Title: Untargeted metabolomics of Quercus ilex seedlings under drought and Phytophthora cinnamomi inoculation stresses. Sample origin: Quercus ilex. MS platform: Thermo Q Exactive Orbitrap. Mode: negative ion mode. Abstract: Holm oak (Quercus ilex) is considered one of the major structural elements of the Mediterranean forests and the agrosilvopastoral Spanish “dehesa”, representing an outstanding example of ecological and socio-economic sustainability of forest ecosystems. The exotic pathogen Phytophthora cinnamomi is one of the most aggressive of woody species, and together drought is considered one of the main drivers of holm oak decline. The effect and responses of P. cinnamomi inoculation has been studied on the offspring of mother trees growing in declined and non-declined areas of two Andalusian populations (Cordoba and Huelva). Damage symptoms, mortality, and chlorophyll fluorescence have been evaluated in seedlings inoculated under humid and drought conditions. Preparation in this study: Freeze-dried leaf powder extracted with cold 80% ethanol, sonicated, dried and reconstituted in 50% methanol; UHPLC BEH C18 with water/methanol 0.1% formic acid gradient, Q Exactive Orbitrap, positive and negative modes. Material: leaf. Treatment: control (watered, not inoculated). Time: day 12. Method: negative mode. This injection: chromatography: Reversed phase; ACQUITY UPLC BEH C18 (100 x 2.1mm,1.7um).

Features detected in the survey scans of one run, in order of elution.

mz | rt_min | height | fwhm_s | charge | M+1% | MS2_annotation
113.989 | 2.46 | 5.9e6 | 20 | - | - |
78.959 | 2.46 | 5.3e6 | 11 | - | - |
466.028 | 2.53 | 7.0e6 | 11 | 2 | 45 |
96.970 | 2.57 | 5.7e7 | 12 | - | - |
164.957 | 2.65 | 7.9e6 | 143 | - | - |
235.926 | 2.70 | 6.4e6 | 143 | - | - |
96.970 | 2.76 | 4.7e7 | 9 | - | - |
783.068 | 2.81 | 6.8e6 | 4 | 1 | 40 |
343.067 | 2.88 | 3.4e7 | 4 | 1 | 15 | C14H15O10-
441.044 | 2.88 | 5.7e6 | 4 | 1 | 15 | C14H18O14P-
113.989 | 2.89 | 5.8e6 | 16 | - | - |
153.019 | 2.92 | 5.4e6 | 7 | 1 | 7 |
532.049 | 2.95 | 6.7e6 | 4 | 2 | 55 |
865.198 | 2.95 | 6.4e6 | 4 | 1 | 51 |
527.065 | 2.96 | 1.6e7 | 3 | 2 | 55 |
305.067 | 2.99 | 3.9e7 | 4 | 1 | 16 |
419.059 | 2.99 | 5.9e6 | 3 | 1 | 17 | C17H14F3O9-
403.043 | 2.99 | 5.8e6 | 4 | 1 | 16 |
421.135 | 3.03 | 1.8e7 | 4 | 1 | 19 | C17H25O12-
113.989 | 3.04 | 5.7e6 | 9 | - | - |
593.130 | 3.06 | 9.6e6 | 11 | 1 | 34 |
295.103 | 3.07 | 1.1e7 | 7 | 1 | 13 | C11H19O9-
536.070 | 3.11 | 8.6e6 | 4 | 2 | 56 |
325.056 | 3.17 | 2.1e7 | 5 | 1 | 15 | C14H13O9-
451.146 | 3.21 | 1.2e7 | 4 | 1 | 21 | C18H27O13-
116.928 | 3.22 | 1.1e7 | 30 | - | - |
113.989 | 3.24 | 5.6e6 | 7 | - | - |
153.056 | 3.31 | 1.2e7 | 2 | - | - |
301.056 | 3.32 | 2.3e7 | 9 | 1 | 13 | C12H13O9-
113.989 | 3.33 | 5.2e6 | 7 | - | - |
153.056 | 3.38 | 2.8e7 | 5 | 1 | 9 |
309.119 | 3.38 | 6.2e6 | 8 | 1 | 13 | C12H21O9-
783.068 | 3.49 | 8.3e6 | 4 | 1 | 36 |
391.031 | 3.49 | 5.7e6 | 4 | 2 | 35 |
469.005 | 3.51 | 5.0e6 | 5 | 1 | 24 | C21H9O13-
117.056 | 3.53 | 8.0e6 | 4 | 1 | 6 |
113.989 | 3.53 | 5.4e6 | 31 | - | - |
751.151 | 3.54 | 1.6e7 | 3 | 1 | 39 |
435.093 | 3.54 | 1.5e7 | 5 | 1 | 24 | C20H19O11-
405.049 | 3.54 | 7.7e6 | 6 | 1 | 15 | C15H17O11S-
463.088 | 3.55 | 1.9e7 | 6 | 1 | 23 | C21H19O12-
327.051 | 3.55 | 5.0e6 | 6 | 1 | 18 | C17H11O7-
602.063 | 3.57 | 1.3e8 | 3 | 2 | 60 |
651.051 | 3.57 | 9.1e6 | 3 | 2 | 53 |
613.053 | 3.57 | 6.6e6 | 3 | 2 | 62 |
279.108 | 3.67 | 5.8e6 | 4 | 1 | 10 | C11H19O8-
514.038 | 3.68 | 7.7e6 | 5 | 2 | 51 |
577.135 | 3.75 | 1.9e8 | 5 | 1 | 32 |
675.112 | 3.75 | 1.3e7 | 5 | 1 | 31 |
153.019 | 3.76 | 8.3e6 | 5 | 1 | 8 |
865.199 | 3.79 | 2.6e7 | 4 | 1 | 49 |
603.070 | 3.81 | 1.9e7 | 4 | 2 | 63 |
447.114 | 3.82 | 1.4e7 | 4 | 1 | 19 |
285.062 | 3.83 | 6.4e7 | 4 | 1 | 13 |
137.024 | 3.83 | 7.9e6 | 2 | 1 | 8 |
383.038 | 3.83 | 6.3e6 | 4 | 1 | 14 | C12H16O12P-
602.063 | 3.92 | 4.3e7 | 6 | 2 | 58 |
161.082 | 3.92 | 9.1e6 | 4 | 1 | 8 | C7H13O4-
865.198 | 3.92 | 8.3e6 | 4 | 1 | 47 |
576.127 | 3.95 | 6.1e6 | 5 | 2 | 63 |
96.970 | 3.96 | 2.9e7 | 12 | - | - |
300.109 | 3.97 | 9.5e6 | 3 | 1 | 15 | C13H18NO7-
387.049 | 4.01 | 1.1e8 | 4 | 1 | 16 |
357.059 | 4.01 | 2.4e7 | 6 | 1 | 19 |
116.928 | 4.01 | 1.8e7 | 6 | - | - |
289.072 | 4.03 | 1.3e9 | 4 | 1 | 16 |
579.151 | 4.03 | 4.0e8 | 4 | 1 | 32 | C30H27O12-
403.064 | 4.03 | 8.7e7 | 4 | 1 | 17 |
335.077 | 4.03 | 7.4e7 | 6 | 1 | 19 |
325.048 | 4.03 | 5.2e7 | 4 | 1 | 17 |
287.056 | 4.03 | 1.9e7 | 6 | 1 | 17 | C15H11O6-
577.135 | 4.03 | 1.4e7 | 4 | 1 | 33 |
137.024 | 4.03 | 1.3e7 | 4 | 1 | 9 | C7H5O3-
352.067 | 4.03 | 7.9e6 | 4 | 1 | 18 |
245.082 | 4.03 | 5.4e6 | 4 | 1 | 21 |
151.040 | 4.04 | 5.9e6 | 24 | 1 | 9 | C8H7O3-
627.172 | 4.05 | 7.6e6 | 3 | 1 | 35 | C31H31O14-
337.093 | 4.07 | 3.8e7 | 4 | 1 | 16 | 1,3,4-trihydroxy-5-[(E)-3-(4-hydroxyphenyl)prop-2-enoyl]oxycyclohexane-1-carboxylic acid, C16H18O8 [M-H]-
345.119 | 4.07 | 5.8e6 | 3 | - | - | C15H21O9-
425.145 | 4.07 | 5.6e6 | 4 | 1 | 24 | C20H25O10-
423.093 | 4.12 | 5.3e6 | 3 | 1 | 20 |
405.050 | 4.14 | 1.5e7 | 4 | 1 | 18 | C15H17O11S-
785.084 | 4.14 | 7.0e6 | 3 | 1 | 39 |
576.127 | 4.15 | 5.9e6 | 4 | 2 | 69 |
116.928 | 4.18 | 5.8e6 | 23 | - | - |
165.056 | 4.19 | 6.1e6 | 4 | 1 | 10 |
577.135 | 4.21 | 1.7e7 | 3 | 1 | 32 |
401.109 | 4.22 | 1.9e7 | 3 | 1 | 18 | C17H21O11-
483.114 | 4.22 | 1.0e7 | 3 | 1 | 22 |
323.135 | 4.24 | 3.9e7 | 3 | 1 | 14 | C13H23O9-
603.070 | 4.24 | 5.6e6 | 3 | 2 | 58 |
865.198 | 4.25 | 9.8e6 | 6 | 1 | 48 |
377.088 | 4.26 | 5.0e6 | 4 | 1 | 20 | C18H17O9-
188.035 | 4.28 | 2.1e7 | 3 | 1 | 12 | C10H6NO3-
348.130 | 4.28 | 1.2e7 | 4 | 1 | 14 |
144.045 | 4.28 | 5.1e6 | 3 | 1 | 7 | C9H6NO-
417.104 | 4.31 | 3.0e7 | 3 | 1 | 19 |
453.104 | 4.32 | 2.4e7 | 4 | 1 | 23 | C20H21O12-
729.146 | 4.32 | 1.8e7 | 3 | 1 | 41 |
395.192 | 4.32 | 6.6e6 | 4 | 1 | 19 |
285.061 | 4.33 | 1.0e7 | 3 | 1 | 13 | C12H13O8-
443.192 | 4.36 | 3.2e7 | 3 | 1 | 22 | C21H31O10-
425.145 | 4.38 | 4.9e6 | 3 | 1 | 22 | C20H25O10-
437.109 | 4.39 | 3.1e7 | 3 | 1 | 22 | C20H21O11-
179.035 | 4.40 | 5.1e6 | 3 | 1 | 9 | C9H7O4-
527.064 | 4.43 | 9.0e6 | 3 | 2 | 55 |
347.077 | 4.46 | 7.0e6 | 3 | 1 | 16 | C17H15O8-
291.015 | 4.47 | 3.0e7 | 6 | 1 | 15 |
96.970 | 4.49 | 2.6e7 | 4 | - | - |
577.135 | 4.52 | 7.0e7 | 3 | 1 | 31 |
675.111 | 4.52 | 6.5e6 | 3 | 1 | 36 |
96.970 | 4.54 | 2.6e7 | 24 | - | - |
346.114 | 4.54 | 1.2e7 | 3 | 1 | 16 | C14H20NO9-
401.088 | 4.54 | 1.1e7 | 3 | 1 | 23 |
113.989 | 4.56 | 5.4e6 | 52 | - | - |
371.135 | 4.57 | 3.0e7 | 3 | 1 | 19 |
116.928 | 4.57 | 7.0e6 | 11 | - | - |
293.124 | 4.60 | 9.5e7 | 3 | 1 | 13 | C12H21O8-
161.082 | 4.60 | 2.4e7 | 3 | 1 | 7 | C7H13O4-
391.101 | 4.60 | 7.1e6 | 3 | - | - | C12H24O12P-
361.112 | 4.60 | 5.6e6 | 3 | - | - | C13H22NaO10-
385.114 | 4.61 | 2.2e7 | 3 | 1 | 18 |
531.193 | 4.61 | 7.9e6 | 3 | 1 | 22 | C20H35O16-
289.072 | 4.63 | 1.6e7 | 3 | 1 | 16 |
437.109 | 4.64 | 2.0e7 | 3 | 1 | 21 | C20H21O11-
363.166 | 4.64 | 5.6e6 | 3 | 1 | 17 |
469.005 | 4.67 | 1.2e7 | 4 | 1 | 25 |
449.109 | 4.68 | 1.2e7 | 3 | 1 | 22 |
861.089 | 4.68 | 9.4e6 | 6 | 2 | 85 |
533.187 | 4.68 | 5.7e6 | 3 | 1 | 26 | C23H33O14-
293.124 | 4.70 | 3.2e7 | 3 | 1 | 13 | C12H21O8-
397.135 | 4.70 | 1.2e7 | 3 | 1 | 16 | C15H25O12-
501.183 | 4.71 | 1.5e7 | 3 | 1 | 21 | C19H33O15-
382.114 | 4.71 | 7.3e6 | 3 | 1 | 18 | C17H20NO9-
785.084 | 4.72 | 1.8e7 | 3 | 2 | 73 |
371.098 | 4.72 | 6.5e6 | 3 | 1 | 19 | 6-(3-benzoyloxy-2-hydroxypropoxy)-3,4,5-trihydroxyoxane-2-carboxylic acid, C16H20O10 [M-H]-
323.135 | 4.75 | 3.8e7 | 4 | 1 | 14 | C13H23O9-
285.134 | 4.75 | 9.5e6 | 3 | 1 | 16 | C14H21O6-
179.071 | 4.76 | 2.4e7 | 3 | 1 | 10 | C10H11O3-
261.134 | 4.76 | 7.0e6 | 4 | 1 | 13 | C12H21O6-
523.145 | 4.78 | 7.3e6 | 3 | 1 | 26 | C24H27O13-
513.172 | 4.79 | 9.0e6 | 3 | 1 | 24 | C22H29N2O12-
401.145 | 4.79 | 8.3e6 | 3 | 1 | 20 | C18H25O10-
937.095 | 4.85 | 2.2e7 | 4 | 2 | 89 |
327.108 | 4.86 | 6.8e7 | 4 | 1 | 17 | C15H19O8-
515.198 | 4.88 | 8.9e6 | 4 | 1 | 25 | C20H35O15-
521.203 | 4.88 | 7.2e6 | 4 | 1 | 28 |
397.135 | 4.89 | 1.0e7 | 3 | 1 | 16 |
164.957 | 4.92 | 5.1e6 | 16 | - | - |
541.192 | 4.95 | 6.3e6 | 3 | 1 | 26 | C25H33O13-
131.071 | 4.97 | 1.7e8 | 3 | 1 | 6 |
96.969 | 4.97 | 2.7e7 | 9 | - | - |
199.059 | 4.97 | 9.7e6 | 3 | 1 | 8 |
113.989 | 4.97 | 6.5e6 | 12 | - | - |
375.166 | 4.99 | 1.6e7 | 3 | 1 | 18 | C17H27O9-
181.087 | 5.00 | 2.1e7 | 3 | 1 | 11 |
493.192 | 5.00 | 5.0e6 | 4 | 1 | 21 |
463.052 | 5.02 | 4.4e7 | 3 | 1 | 22 |
431.192 | 5.03 | 2.5e8 | 4 | 1 | 22 |
483.163 | 5.03 | 2.0e7 | 4 | 1 | 23 |
201.113 | 5.03 | 1.8e7 | 3 | 1 | 11 | C10H17O4-
421.163 | 5.03 | 1.4e7 | 4 | 1 | 21 |
517.265 | 5.03 | 1.1e7 | 3 | 1 | 27 |
91.004 | 5.03 | 5.3e6 | 190 | 1 | 3 |
261.134 | 5.03 | 5.2e6 | 3 | 1 | 14 | C12H21O6-
499.180 | 5.04 | 4.6e7 | 4 | 1 | 23 |
451.124 | 5.06 | 8.5e6 | 3 | 1 | 24 |
287.150 | 5.06 | 7.2e6 | 3 | 1 | 17 | C14H23O6-
523.181 | 5.06 | 5.3e6 | 4 | 1 | 26 |
366.119 | 5.07 | 9.2e6 | 4 | 1 | 22 | C17H20NO8-
163.040 | 5.08 | 2.3e7 | 3 | 1 | 10 |
441.082 | 5.08 | 1.4e7 | 4 | 1 | 24 |
515.198 | 5.10 | 2.7e7 | 3 | 1 | 22 | C20H35O15-
371.098 | 5.13 | 5.8e7 | 3 | 1 | 18 |
443.156 | 5.13 | 1.7e7 | 3 | 1 | 22 |
116.928 | 5.13 | 8.9e6 | 27 | - | - |
439.182 | 5.13 | 8.0e6 | 5 | 1 | 20 | C18H31O12-
439.085 | 5.13 | 5.0e6 | 3 | 1 | 15 |
431.192 | 5.14 | 4.4e7 | 4 | 1 | 21 |
499.180 | 5.14 | 1.2e7 | 4 | 1 | 21 | C21H32NaO12-
591.150 | 5.14 | 8.2e6 | 4 | 1 | 32 | C31H27O12-
433.208 | 5.15 | 9.5e6 | 4 | 1 | 21 |
433.114 | 5.17 | 6.8e6 | 3 | 1 | 24 |
461.166 | 5.19 | 1.4e7 | 3 | 1 | 24 |
619.047 | 5.19 | 8.7e6 | 3 | 2 | 61 |
385.114 | 5.21 | 1.8e7 | 3 | 1 | 19 | C17H21O10-
301.119 | 5.21 | 6.0e6 | 3 | - | - | C16H17N2O4-
435.223 | 5.22 | 1.3e7 | 3 | 1 | 23 |
116.928 | 5.24 | 9.8e6 | 8 | - | - |
96.969 | 5.25 | 2.7e7 | 25 | - | - |
303.051 | 5.25 | 8.1e6 | 4 | 1 | 18 |
553.213 | 5.25 | 6.1e6 | 3 | 1 | 24 | C23H37O15-
164.957 | 5.25 | 5.4e6 | 47 | - | - |
417.044 | 5.25 | 5.3e6 | 4 | 1 | 16 |
513.172 | 5.28 | 9.9e6 | 4 | 1 | 24 | C22H29N2O12-
165.056 | 5.28 | 7.4e6 | 4 | 1 | 10 |
357.061 | 5.28 | 5.0e6 | 3 | 1 | 20 | C18H13O8-
433.114 | 5.29 | 6.9e6 | 4 | 1 | 23 |
441.161 | 5.29 | 6.0e6 | 3 | 1 | 19 |
203.129 | 5.30 | 1.0e7 | 3 | 1 | 10 | C10H19O4-
163.040 | 5.30 | 5.8e6 | 3 | 1 | 11 |
116.928 | 5.32 | 1.1e7 | 5 | - | - |
387.091 | 5.33 | 1.5e7 | 6 | 1 | 15 |
175.025 | 5.33 | 1.1e7 | 7 | 1 | 8 | C6H7O6-
201.113 | 5.33 | 7.2e6 | 3 | 1 | 11 | C10H17O4-
431.192 | 5.34 | 1.0e7 | 4 | 1 | 23 | C20H31O10-
537.197 | 5.34 | 1.0e7 | 3 | 1 | 29 | C26H33O12-
477.140 | 5.36 | 1.7e7 | 3 | 1 | 26 | C23H25O11-
433.208 | 5.36 | 1.2e7 | 4 | 1 | 22 |
387.166 | 5.36 | 9.0e6 | 3 | 1 | 20 |
591.133 | 5.36 | 8.8e6 | 3 | 1 | 28 |
501.195 | 5.36 | 4.9e6 | 4 | 1 | 25 |
787.266 | 5.39 | 1.2e7 | 3 | 1 | 37 | Eleutheroside E, C34H46O18 [M+HCOO]-
567.208 | 5.39 | 9.1e6 | 3 | 1 | 30 | C27H35O13-
113.989 | 5.39 | 7.3e6 | 25 | - | - |
269.139 | 5.40 | 2.1e8 | 4 | 1 | 16 |
485.188 | 5.40 | 3.6e7 | 4 | 1 | 21 |
116.928 | 5.40 | 1.8e7 | 22 | - | - |
337.127 | 5.40 | 1.1e7 | 4 | 1 | 17 |
553.175 | 5.40 | 6.0e6 | 3 | 1 | 23 | C20H32F3O14-
597.219 | 5.40 | 5.8e6 | 3 | 1 | 30 | C28H37O14-
377.181 | 5.40 | 5.7e6 | 4 | 1 | 21 |
259.110 | 5.40 | 5.2e6 | 4 | - | - |
549.172 | 5.40 | 5.0e6 | 3 | 1 | 32 |
363.145 | 5.43 | 1.2e7 | 4 | 1 | 19 |
167.035 | 5.44 | 5.3e7 | 4 | 1 | 8 |
281.028 | 5.44 | 9.7e6 | 3 | 1 | 10 |
359.134 | 5.44 | 5.2e6 | 3 | 1 | 15 | C16H23O9-
385.114 | 5.45 | 2.9e7 | 3 | 1 | 19 |
507.150 | 5.45 | 2.0e7 | 3 | 1 | 26 | C24H27O12-
375.166 | 5.45 | 1.7e7 | 3 | 1 | 18 | C17H27O9-
189.077 | 5.45 | 1.1e7 | 3 | 1 | 9 | C8H13O5-
505.193 | 5.45 | 8.7e6 | 3 | 1 | 23 | C22H33O13-
621.143 | 5.45 | 6.0e6 | 4 | 1 | 28 | C26H28F3O14-
257.064 | 5.45 | 5.9e6 | 3 | 1 | 10 | C9H14NaO7-
85.066 | 5.45 | 5.2e6 | 3 | - | - | C5H9O-
597.219 | 5.48 | 1.5e7 | 3 | 1 | 31 |
551.212 | 5.48 | 5.9e6 | 3 | 1 | 29 |
433.208 | 5.49 | 1.1e7 | 6 | 1 | 25 | C20H33O10-
615.099 | 5.51 | 4.9e7 | 3 | 1 | 31 |
565.229 | 5.51 | 2.6e7 | 3 | 1 | 32 | C28H37O12-
611.234 | 5.51 | 8.9e6 | 4 | 1 | 31 | C29H39O14-
439.182 | 5.51 | 8.2e6 | 4 | 1 | 21 | C18H31O12-
509.223 | 5.52 | 6.8e6 | 4 | 1 | 24 | C22H37O13-
523.203 | 5.52 | 5.7e6 | 7 | - | - |
375.166 | 5.54 | 1.7e7 | 4 | 1 | 18 |
443.153 | 5.54 | 6.5e6 | 4 | 1 | 17 |
248.960 | 5.55 | 2.2e7 | 7 | 1 | 4 | C4F6NaO4-
96.969 | 5.56 | 2.4e7 | 6 | - | - |
463.182 | 5.56 | 1.1e7 | 4 | 1 | 22 | C20H31O12-
359.135 | 5.59 | 1.6e7 | 3 | 1 | 17 | C16H23O9-
433.041 | 5.60 | 6.2e7 | 4 | 1 | 20 |
537.218 | 5.60 | 3.1e7 | 4 | 1 | 27 | C23H37O14-
265.075 | 5.60 | 5.4e6 | 3 | - | - |
497.334 | 5.62 | 1.1e7 | 4 | 1 | 29 | C25H45N4O6-
391.161 | 5.63 | 1.4e8 | 3 | 1 | 19 | C17H27O10-
459.148 | 5.63 | 4.2e7 | 4 | 1 | 20 |
503.140 | 5.63 | 1.1e7 | 4 | 1 | 25 | C21H27O14-
443.132 | 5.63 | 7.3e6 | 3 | 1 | 18 |
381.132 | 5.63 | 5.6e6 | 3 | 1 | 17 |
525.218 | 5.64 | 2.8e7 | 5 | 1 | 27 |
377.181 | 5.66 | 1.1e7 | 3 | 1 | 17 |
445.170 | 5.66 | 6.6e6 | 4 | 1 | 20 |
485.188 | 5.67 | 6.3e6 | 3 | 1 | 19 |
477.198 | 5.67 | 6.1e6 | 4 | 1 | 25 | C21H33O12-
495.208 | 5.69 | 2.2e7 | 4 | 1 | 23 | C21H35O13-
439.182 | 5.69 | 1.2e7 | 4 | 1 | 19 | C18H31O12-
269.139 | 5.70 | 3.7e7 | 3 | 1 | 15 | C14H21O5-
96.969 | 5.70 | 2.3e7 | 13 | - | - |
100.933 | 5.71 | 7.5e6 | 43 | - | - |
113.989 | 5.71 | 6.5e6 | 25 | - | - |
535.218 | 5.71 | 6.2e6 | 4 | 1 | 28 |
569.187 | 5.71 | 5.8e6 | 4 | 1 | 30 | C26H33O14-
447.057 | 5.73 | 3.7e7 | 4 | 1 | 21 |
597.218 | 5.75 | 7.2e6 | 3 | 1 | 30 |
359.135 | 5.77 | 1.7e7 | 4 | 1 | 16 | C16H23O9-
551.213 | 5.77 | 1.3e7 | 3 | 1 | 30 |
441.176 | 5.77 | 8.3e6 | 3 | 1 | 22 | C21H29O10-
365.181 | 5.77 | 7.5e6 | 4 | 1 | 18 | C16H29O9-
505.208 | 5.77 | 6.1e6 | 3 | 1 | 28 |
287.056 | 5.81 | 1.1e7 | 3 | 1 | 17 | Dihydrokaempferol, C15H12O6 [M-H]-
599.104 | 5.81 | 5.1e6 | 3 | 1 | 32 |
477.197 | 5.82 | 1.4e7 | 4 | 1 | 22 | C21H33O12-
583.260 | 5.82 | 1.3e7 | 4 | 1 | 27 | C25H43O15-
463.088 | 5.84 | 3.6e7 | 4 | 1 | 23 |
271.155 | 5.84 | 1.4e7 | 3 | 1 | 16 |
116.928 | 5.84 | 1.3e7 | 16 | - | - |
375.166 | 5.84 | 9.3e6 | 4 | 1 | 19 |
300.999 | 5.85 | 5.1e7 | 3 | 1 | 16 |
298.983 | 5.85 | 5.5e6 | 3 | 1 | 13 | C14H3O8-
96.969 | 5.88 | 2.3e7 | 7 | - | - |
537.197 | 5.88 | 1.1e7 | 4 | 1 | 29 | C26H33O12-
435.129 | 5.89 | 2.0e7 | 4 | 1 | 24 | Nothofagin, C21H24O10 [M-H]-
361.150 | 5.89 | 5.6e6 | 3 | 1 | 18 | C16H25O9-
391.161 | 5.90 | 1.9e7 | 4 | 1 | 18 | C17H27O10-
553.250 | 5.90 | 1.6e7 | 4 | 1 | 27 | C24H41O14-
671.255 | 5.90 | 5.4e6 | 3 | 1 | 39 |
459.148 | 5.92 | 1.6e7 | 5 | 1 | 19 | C18H28NaO12-
579.208 | 5.92 | 1.2e7 | 3 | 1 | 32 |
455.177 | 5.93 | 5.4e6 | 3 | 1 | 18 |
413.143 | 5.93 | 5.2e6 | 4 | 1 | 19 | C17H26NaO10-
345.155 | 5.94 | 5.8e7 | 3 | 1 | 17 |
405.176 | 5.94 | 1.4e7 | 4 | 1 | 20 | C18H29O10-
467.167 | 5.94 | 1.1e7 | 4 | 1 | 24 |
571.218 | 5.94 | 9.1e6 | 5 | 1 | 35 | C30H35O11-
509.203 | 5.96 | 1.3e8 | 4 | 1 | 27 |
509.223 | 5.96 | 5.6e7 | 4 | 1 | 25 | C22H37O13-
577.211 | 5.96 | 1.6e7 | 4 | 1 | 25 |
607.179 | 5.96 | 8.4e6 | 4 | 1 | 26 |
545.179 | 5.96 | 8.0e6 | 4 | 1 | 26 |
355.148 | 5.96 | 7.7e6 | 4 | 1 | 14 |
241.156 | 5.96 | 5.0e6 | 4 | 1 | 12 | C12H21N2O3-
623.195 | 5.97 | 2.9e7 | 4 | 1 | 28 |
393.176 | 5.97 | 1.5e7 | 4 | 1 | 18 | C17H29O10-
577.190 | 5.97 | 7.3e6 | 4 | 1 | 32 |
461.164 | 5.97 | 6.5e6 | 4 | 1 | 21 | C18H30NaO12-
629.114 | 5.97 | 5.7e6 | 4 | 1 | 31 |
599.104 | 5.99 | 2.3e7 | 4 | 1 | 32 |
567.265 | 5.99 | 8.5e6 | 4 | 1 | 29 | C25H43O14-
137.024 | 6.00 | 1.3e7 | 4 | 1 | 7 | C7H5O3-
450.206 | 6.00 | 1.3e7 | 5 | - | - |
391.161 | 6.00 | 1.2e7 | 4 | 1 | 19 |
433.077 | 6.00 | 1.1e7 | 4 | 1 | 22 |
567.208 | 6.00 | 6.2e6 | 4 | 1 | 34 |
377.182 | 6.04 | 4.1e7 | 6 | 1 | 18 |
453.198 | 6.04 | 2.9e7 | 3 | 1 | 20 | C19H33O12-
445.169 | 6.04 | 1.0e7 | 6 | 1 | 20 |
583.166 | 6.04 | 7.6e6 | 4 | 1 | 31 |
521.185 | 6.04 | 6.0e6 | 3 | 1 | 25 | C20H34NaO14-
511.239 | 6.05 | 2.2e7 | 4 | 1 | 25 |
405.176 | 6.05 | 1.5e7 | 3 | 1 | 21 | C18H29O10-
471.187 | 6.07 | 6.1e6 | 4 | 1 | 26 |
579.227 | 6.07 | 5.9e6 | 4 | 1 | 27 |
591.150 | 6.07 | 5.4e6 | 3 | 1 | 30 | C31H27O12-
435.108 | 6.07 | 5.2e6 | 4 | 1 | 23 | C24H19O8-
449.203 | 6.08 | 5.9e7 | 4 | - | - | C20H33O11-
423.151 | 6.09 | 8.7e6 | 4 | 1 | 19 | C17H27O12-
433.208 | 6.11 | 2.3e7 | 4 | 1 | 22 |
447.187 | 6.11 | 1.1e7 | 4 | 1 | 24 |
501.196 | 6.11 | 9.4e6 | 4 | 1 | 24 |
610.418 | 6.12 | 4.6e7 | 3 | 1 | 36 | C31H56N5O7-
629.114 | 6.12 | 3.7e7 | 4 | 1 | 32 |
567.265 | 6.12 | 1.9e7 | 4 | 1 | 29 | C25H43O14-
678.405 | 6.12 | 8.6e6 | 3 | 1 | 35 |
600.389 | 6.12 | 7.1e6 | 3 | 1 | 34 |
743.107 | 6.12 | 6.9e6 | 4 | 1 | 34 |
696.364 | 6.12 | 5.2e6 | 4 | 1 | 45 |
96.969 | 6.18 | 2.0e7 | 72 | - | - |
435.187 | 6.18 | 7.2e6 | 4 | 1 | 20 |
377.181 | 6.19 | 1.8e7 | 4 | 1 | 18 | C17H29O9-
571.218 | 6.19 | 8.9e6 | 3 | 1 | 34 | C30H35O11-
419.228 | 6.20 | 1.9e7 | 4 | 1 | 22 |
523.239 | 6.20 | 1.2e7 | 4 | 1 | 25 | C23H39O13-
343.139 | 6.20 | 5.6e6 | 3 | 1 | 19 | C16H23O8-
487.216 | 6.20 | 5.5e6 | 4 | 1 | 25 |
469.193 | 6.20 | 5.2e6 | 3 | 1 | 21 |
415.197 | 6.22 | 1.0e8 | 3 | 1 | 22 | C20H31O9-
551.213 | 6.22 | 5.8e7 | 4 | 1 | 31 |
479.213 | 6.22 | 4.5e7 | 5 | 1 | 23 | C21H35O12-
483.185 | 6.22 | 4.0e7 | 3 | 1 | 23 |
116.928 | 6.22 | 1.6e7 | 16 | - | - |
547.200 | 6.22 | 9.2e6 | 6 | 1 | 26 |
503.177 | 6.22 | 6.4e6 | 4 | 1 | 25 | C22H31O13-
130.944 | 6.22 | 6.2e6 | 6 | - | - |
619.200 | 6.23 | 6.1e6 | 4 | 1 | 34 | C28H36NaO14-
539.213 | 6.25 | 5.2e7 | 4 | 1 | 28 |
447.093 | 6.25 | 2.3e7 | 4 | 1 | 24 | C21H19O11-
493.229 | 6.26 | 1.1e7 | 3 | 1 | 27 | C22H37O12-
653.206 | 6.26 | 1.0e7 | 3 | 1 | 29 | C28H36F3O14-
447.187 | 6.26 | 5.6e6 | 5 | 1 | 19 |
537.255 | 6.29 | 3.0e7 | 3 | 1 | 25 | C24H41O13-
497.166 | 6.29 | 1.0e7 | 6 | 1 | 23 | C23H29O12-
597.182 | 6.29 | 6.2e6 | 3 | 1 | 30 | C27H33O15-
477.104 | 6.31 | 4.2e7 | 4 | 1 | 26 | Isorhamnetin-3-O-glucoside, C22H22O12 [M-H]-
555.207 | 6.31 | 1.0e7 | 3 | 1 | 31 | C26H35O13-
507.114 | 6.31 | 6.8e6 | 3 | 1 | 23 |
429.176 | 6.33 | 6.7e6 | 5 | 1 | 19 | C20H29O10-
557.239 | 6.34 | 5.3e6 | 5 | 1 | 30 |
617.245 | 6.35 | 1.3e7 | 4 | 1 | 33 | C28H41O15-
415.197 | 6.37 | 9.0e6 | 3 | 1 | 21 | C20H31O9-
249.080 | 6.37 | 5.5e6 | 4 | 1 | 10 |
116.928 | 6.41 | 1.8e7 | 11 | - | - |
100.933 | 6.41 | 1.1e7 | 36 | - | - |
483.186 | 6.41 | 6.1e6 | 7 | 1 | 26 |
130.944 | 6.41 | 5.7e6 | 5 | - | - |
183.102 | 6.42 | 1.2e8 | 4 | 1 | 11 | C10H15O3-
587.234 | 6.42 | 6.3e7 | 3 | 1 | 29 | C27H39O14-
555.208 | 6.42 | 1.3e7 | 4 | 1 | 30 | C26H35O13-
655.222 | 6.42 | 1.3e7 | 4 | 1 | 31 | C28H40NaO16-
315.145 | 6.42 | 1.3e7 | 4 | 1 | 17 | C15H23O7-
537.255 | 6.42 | 6.4e6 | 5 | 1 | 27 | C24H41O13-
527.234 | 6.42 | 5.9e6 | 3 | 1 | 25 | C22H39O14-
197.082 | 6.45 | 9.5e7 | 3 | 1 | 11 | C10H13O4-
153.092 | 6.45 | 2.2e7 | 2 | 1 | 10 |
539.213 | 6.45 | 1.6e7 | 4 | 1 | 28 |
219.064 | 6.45 | 1.0e7 | 3 | 1 | 11 | C10H12NaO4-
130.944 | 6.46 | 5.3e6 | 4 | - | - |
429.176 | 6.48 | 1.0e7 | 4 | 1 | 22 |
187.097 | 6.48 | 6.4e6 | 4 | 1 | 12 | Azelaic acid, C9H16O4 [M-H]-
431.192 | 6.49 | 1.4e7 | 3 | 1 | 22 |
